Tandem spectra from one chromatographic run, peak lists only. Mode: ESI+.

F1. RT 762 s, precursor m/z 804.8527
226.958 100
266.946 42
270.970 42
361.274 42
362.921 38
367.234 43
401.937 43
430.908 40
431.919 58
443.921 38
463.878 54
465.238 39
499.012 41
556.150 39
567.893 42
634.832 40
669.208 40
671.553 44

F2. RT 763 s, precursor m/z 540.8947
129.990 12
132.986 12
135.004 56
158.965 11
199.985 25
200.955 100
201.957 15
233.074 14
235.123 12
265.966 12
270.973 13
329.254 12
338.205 17
380.432 12
436.484 12
493.554 13
506.316 16
538.597 17

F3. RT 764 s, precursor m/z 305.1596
212.238 26
213.243 34
247.138 40
273.140 33
290.189 39
303.142 27
305.157 100

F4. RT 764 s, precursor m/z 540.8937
129.990 12
132.984 19
135.004 24
158.963 14
176.048 14
179.069 16
184.986 12
197.980 16
200.952 100
226.952 26
265.968 12
269.073 13
270.973 20
295.174 13
298.909 13
492.573 13
496.344 15
539.269 14

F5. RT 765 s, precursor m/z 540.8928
129.989 40
135.003 79
174.094 17
184.981 19
200.954 100
202.995 19
226.952 18
230.937 20
266.926 16
270.979 46
272.052 17
277.138 22
299.915 19
380.956 16
464.534 22
537.590 16
538.273 16
539.307 19

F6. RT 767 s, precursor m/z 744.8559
158.963 25
226.953 100
233.183 19
265.962 19
268.956 19
336.937 34
362.926 21
404.921 32
430.911 41
469.931 39
472.914 46
474.990 19
498.279 19
537.840 21
540.891 72
542.940 19
612.822 26
709.434 21

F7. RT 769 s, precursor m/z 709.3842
158.962 25
226.954 100
230.988 25
242.923 27
258.078 25
265.958 24
302.221 24
336.933 24
431.451 27
431.923 24
446.908 32
540.927 31
552.327 30
576.501 24
607.391 24
644.540 25
656.006 25
663.434 25

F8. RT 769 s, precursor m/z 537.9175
129.990 58
158.966 100
197.976 51
198.976 19
200.955 60
200.985 21
226.954 69
237.114 25
254.278 23
256.262 20
265.970 36
360.163 19
365.215 19
469.338 29
490.848 21
496.264 19
501.291 18
535.368 21

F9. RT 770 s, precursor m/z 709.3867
129.990 51
150.129 45
159.916 53
226.953 69
313.148 42
354.894 37
362.934 37
435.234 42
538.287 41
580.406 38
582.883 37
596.750 44
643.537 54
645.535 42
685.274 40
693.357 41
707.494 36
709.379 100

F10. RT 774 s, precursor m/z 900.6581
134.060 31
135.104 35
150.130 59
158.962 50
174.057 32
226.952 64
258.046 32
265.958 31
352.901 37
362.928 47
421.904 33
472.913 30
702.868 35
832.652 100
832.672 47
833.685 31
834.514 34
854.661 35

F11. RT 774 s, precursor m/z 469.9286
128.953 32
129.988 100
135.009 42
158.963 45
172.930 27
189.074 33
197.978 34
200.953 66
226.959 71
265.965 70
279.129 30
305.030 39
363.247 31
370.877 24
453.296 33
467.498 27
467.559 33
468.325 35

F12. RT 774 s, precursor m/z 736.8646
226.950 100
242.923 25
258.904 29
258.955 26
310.933 29
362.924 64
364.947 28
394.874 25
430.920 35
502.883 25
533.933 26
634.296 25
669.079 26
669.548 60
670.539 27
670.606 44
733.568 26
733.604 25

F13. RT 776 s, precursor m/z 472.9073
116.049 36
129.992 44
135.003 100
158.966 38
159.971 48
198.984 38
200.954 39
209.084 42
226.956 31
270.986 31
271.993 38
310.922 23
316.212 29
340.379 18
363.183 28
426.858 44
469.532 40
471.341 53

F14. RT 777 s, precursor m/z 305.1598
91.054 36
156.175 33
212.236 31
213.246 49
245.127 46
277.181 28
291.173 25
302.876 15
305.162 100

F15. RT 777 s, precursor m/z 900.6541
150.131 19
158.970 16
216.920 18
218.918 17
226.955 41
244.971 19
265.966 19
284.871 18
288.922 19
294.944 22
310.999 17
420.880 23
488.885 18
490.892 20
560.863 17
654.585 17
832.675 100
833.673 45

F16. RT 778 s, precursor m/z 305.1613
91.054 50
212.233 71
212.755 4
213.243 18
214.246 24
290.179 22
303.101 6
303.146 21
305.159 100

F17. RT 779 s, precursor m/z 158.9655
118.064 42
120.082 40
131.056 34
141.055 25
145.077 100
145.981 38
146.081 70

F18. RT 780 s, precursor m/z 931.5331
90.979 24
145.962 23
216.929 28
226.953 100
228.957 26
268.959 24
276.932 23
286.992 23
325.071 23
338.033 24
362.946 28
379.923 25
420.872 25
464.912 29
634.521 23
702.890 23
751.131 23
812.589 24

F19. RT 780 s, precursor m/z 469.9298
129.987 100
137.103 46
158.962 42
191.031 38
195.101 37
197.976 52
198.993 40
200.953 68
210.962 39
230.934 48
262.900 43
265.963 53
348.902 40
349.241 35
385.174 56
389.243 36
453.296 55
467.313 35

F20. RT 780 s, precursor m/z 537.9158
129.988 67
135.000 33
158.967 24
197.975 80
198.959 24
199.004 25
199.032 27
200.952 100
201.129 25
226.951 60
230.928 23
254.281 26
265.970 65
267.984 24
276.161 29
284.296 24
305.148 23
536.316 33

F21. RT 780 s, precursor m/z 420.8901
148.941 31
158.966 75
202.991 41
209.081 26
216.926 100
218.925 65
222.908 37
226.954 85
227.952 34
231.136 35
240.922 43
290.301 29
291.119 62
353.056 36
355.078 38
355.333 34
418.231 31
419.280 54

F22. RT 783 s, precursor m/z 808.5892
146.982 30
150.130 78
158.967 35
184.074 52
200.953 33
207.998 63
226.950 100
265.965 34
336.927 39
362.929 29
401.939 50
404.918 35
430.928 34
626.528 35
749.512 46
806.573 32
806.644 51
808.592 55

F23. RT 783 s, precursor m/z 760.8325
135.004 35
158.965 55
184.076 36
200.950 32
226.954 100
258.277 22
270.980 22
352.904 44
362.922 36
366.914 22
378.276 22
418.931 21
420.892 28
422.871 23
430.918 22
472.902 46
719.524 25
758.565 36

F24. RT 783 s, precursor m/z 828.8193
129.990 23
158.963 42
159.971 23
164.014 26
184.072 22
226.955 100
336.925 31
352.898 25
353.000 23
362.928 45
420.888 35
422.883 37
430.915 53
431.906 24
472.911 25
488.875 26
658.312 22
760.822 23

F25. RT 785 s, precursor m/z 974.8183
158.963 30
159.969 19
226.955 73
362.928 41
401.961 17
430.917 100
431.902 20
498.904 47
502.910 17
566.896 48
631.640 25
634.875 39
702.865 26
770.864 23
836.585 21
903.512 24
907.539 29
908.546 19

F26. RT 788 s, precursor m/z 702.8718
158.965 11
184.074 9
226.954 100
227.955 7
228.959 2
294.942 12
362.931 30
363.934 3
430.916 13
431.919 2
502.874 3

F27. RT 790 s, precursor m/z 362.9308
90.976 44
91.976 9
116.990 10
139.088 6
148.117 7
158.966 100
161.209 7
176.973 9
225.074 6
226.954 26
228.963 11
230.057 9
232.061 8
233.059 6
240.056 14
264.102 7
300.887 6
361.266 7

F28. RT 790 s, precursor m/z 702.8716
90.979 3
158.965 12
184.075 18
185.081 3
226.953 100
227.959 4
294.942 9
339.292 3
362.930 33
364.938 2
430.917 12
434.898 2

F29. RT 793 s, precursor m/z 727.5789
158.964 47
226.954 67
336.928 27
337.282 88
338.282 27
339.285 27
541.488 37
544.511 83
545.508 26
666.492 54
667.497 56
668.500 100
669.502 67
670.516 31
681.490 35
687.855 31
721.768 30
727.578 76

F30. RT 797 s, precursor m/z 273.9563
140.918 27
156.890 14
158.096 15
158.901 15
158.929 100
166.955 14
173.887 15
176.939 30
190.945 14
193.908 15
194.948 22
197.894 13
200.923 16
212.938 16
224.936 14
230.849 15
232.928 15
262.880 14

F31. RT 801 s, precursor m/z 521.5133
173.074 54
195.107 60
352.062 55
354.913 65
376.154 53
406.094 58
418.850 60
430.315 58
441.806 56
442.149 67
451.502 57
463.364 66
463.955 54
466.234 54
474.201 54
480.994 65
489.160 55
498.499 100

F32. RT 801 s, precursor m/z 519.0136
168.978 68
214.914 65
250.992 55
385.991 57
387.851 54
396.315 61
400.813 58
432.353 54
436.360 64
442.480 100
443.841 63
448.158 68
451.992 62
454.832 61
459.866 68
470.762 54
494.850 57
516.507 57

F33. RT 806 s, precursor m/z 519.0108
399.989 65
406.838 55
414.677 56
415.354 53
424.853 53
425.478 53
425.844 48
433.807 57
442.487 53
444.328 55
445.873 58
446.895 51
453.862 52
469.316 47
470.744 58
476.479 67
498.495 86
507.507 100

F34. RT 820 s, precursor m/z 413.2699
244.834 31
259.904 32
274.891 47
283.341 51
296.821 40
302.145 31
310.916 33
313.352 32
314.860 80
316.854 39
350.880 58
352.877 94
357.839 32
367.379 35
370.886 100
371.877 33
372.831 38
373.896 35

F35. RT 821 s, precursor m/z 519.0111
304.995 35
384.144 39
393.255 39
396.327 36
404.492 39
405.841 38
416.332 42
421.791 36
430.831 36
433.839 47
438.849 45
442.485 46
450.874 36
451.503 100
452.007 39
460.511 39
498.483 39
507.511 59

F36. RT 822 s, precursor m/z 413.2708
233.871 34
255.864 34
274.895 42
292.910 66
308.862 33
308.915 38
310.912 69
314.848 39
332.865 66
334.863 51
335.861 41
336.854 38
338.861 47
350.872 43
352.875 50
368.890 38
370.885 100
374.023 35

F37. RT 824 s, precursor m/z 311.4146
202.900 37
214.932 33
217.026 35
217.886 39
247.914 35
256.103 39
260.915 35
260.936 39
269.923 100
270.921 54
271.918 35
276.903 42
281.919 36
288.931 48
289.935 33
296.910 62
299.894 83
308.908 32

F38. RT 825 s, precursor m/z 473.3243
200.064 100
301.820 30
304.037 28
335.229 25
339.821 28
357.825 30
378.829 43
386.230 26
390.827 25
401.846 27
407.864 31
414.847 30
416.852 26
429.841 29
432.332 30
432.870 39
435.433 35
473.325 35

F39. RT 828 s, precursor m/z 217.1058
100.986 49
101.953 49
128.984 69
135.940 48
157.934 54
157.989 60
158.931 50
160.992 48
166.924 50
173.934 48
174.975 84
177.973 50
181.948 54
181.991 52
186.930 100
189.964 50
191.028 52
212.933 66

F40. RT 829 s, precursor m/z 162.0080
88.954 76
90.983 35
100.940 55
101.949 82
104.008 64
106.964 52
107.050 50
122.019 55
133.979 100
134.102 36
134.935 46
136.089 31
140.027 45
148.109 45
149.995 56

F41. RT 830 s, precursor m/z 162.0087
88.952 49
97.958 37
104.008 45
105.005 39
106.962 37
116.934 49
119.067 33
120.954 47
124.975 43
133.979 100
135.108 52
138.952 60
142.988 39
146.084 55
147.089 42
148.124 42
152.946 44
156.980 47

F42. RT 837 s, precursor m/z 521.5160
385.858 34
386.478 27
386.957 29
402.828 33
403.471 32
424.485 31
426.000 27
430.848 36
442.486 100
446.828 33
446.882 34
451.508 48
454.385 34
459.324 29
480.486 45
490.486 33
499.000 29
508.516 31

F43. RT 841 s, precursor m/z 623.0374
123.119 35
236.909 29
309.951 26
331.955 27
348.378 29
353.961 27
410.844 24
413.260 27
440.807 34
456.002 35
461.874 34
477.998 45
493.280 27
505.801 28
540.010 42
541.012 31
558.030 43
623.035 100

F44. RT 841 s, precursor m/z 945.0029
258.066 12
603.766 24
727.210 48
743.639 41
771.658 23
777.002 58
795.681 38
815.297 41
886.644 35
915.534 5
923.621 20
923.900 24
936.129 37
938.499 38
942.699 15
943.000 18
945.001 100

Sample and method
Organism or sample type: Homo sapiens
MS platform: maXis
Study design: Longitudinal sputum samples from cystic fibrosis patients were profiled by untargeted LC-MS/MS to see how the sputum metabolome changes through pulmonary exacerbation, treatment and stable periods. The design also examines patient-to-patient variation, including one patient followed over several exacerbations.
Material: sputum
Method: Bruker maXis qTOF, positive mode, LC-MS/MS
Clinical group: cystic fibrosis
Extract: ethyl acetate then methanol
Project: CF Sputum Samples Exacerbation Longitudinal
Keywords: cystic fibrosis, sputum
